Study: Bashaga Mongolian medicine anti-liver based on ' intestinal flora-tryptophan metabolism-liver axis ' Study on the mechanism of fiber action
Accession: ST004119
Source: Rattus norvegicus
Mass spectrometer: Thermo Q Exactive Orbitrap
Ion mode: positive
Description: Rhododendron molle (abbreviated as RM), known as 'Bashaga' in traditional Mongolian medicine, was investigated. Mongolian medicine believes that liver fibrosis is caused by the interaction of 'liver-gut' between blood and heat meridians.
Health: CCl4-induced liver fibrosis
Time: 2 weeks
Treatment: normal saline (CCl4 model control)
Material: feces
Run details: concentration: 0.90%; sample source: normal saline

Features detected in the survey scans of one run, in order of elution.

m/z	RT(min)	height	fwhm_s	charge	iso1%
199.1808	1.57	4.0e5	13	-	-
439.0532	1.57	3.9e5	13	-	-
206.1654	1.57	3.8e5	9	-	-
218.1139	1.57	3.6e5	17	-	-
215.1268	1.57	3.5e5	9	-	-
159.1131	1.57	3.5e5	17	-	-
186.1128	1.57	3.0e5	13	-	-
306.1549	1.57	3.0e5	13	-	-
245.1863	1.57	2.9e5	9	-	-
289.1398	1.57	2.9e5	23	-	-
313.1395	1.57	2.8e5	9	-	-
199.1444	1.57	2.7e5	9	-	-
413.0381	1.57	2.6e5	15	-	-
260.1244	1.57	2.5e5	9	-	-
246.9903	1.57	2.5e5	26	-	-
341.1820	1.57	2.4e5	9	-	-
218.1390	1.57	2.3e5	13	-	-
172.1084	1.57	2.2e5	11	-	-
292.1397	1.57	2.1e5	15	-	-
172.9774	1.60	1.5e6	24	-	-
127.9797	1.60	9.7e5	13	-	-
145.9901	1.60	5.0e5	15	-	-
150.9691	1.60	4.1e5	13	-	-
144.9825	1.60	3.9e5	26	-	-
114.9644	1.60	2.5e5	17	-	-
173.9851	1.64	1.7e6	13	-	-
104.9639	1.64	6.9e5	13	-	-
149.9613	1.64	5.2e5	17	-	-
305.0848	1.64	4.3e5	26	-	-
340.1242	1.64	3.3e5	13	-	-
159.0134	1.64	2.9e5	11	-	-
144.9977	1.64	2.6e5	17	-	-
130.9821	1.64	2.2e5	23	-	-
115.9645	1.64	1.9e5	21	-	-
168.9828	1.64	1.8e5	9	-	-
204.0441	1.64	1.7e5	9	-	-
116.9665	1.64	1.6e5	7	-	-
169.9904	1.64	1.3e5	13	-	-
162.9928	1.67	2.4e5	13	-	-
126.9558	1.67	2.1e5	30	-	-
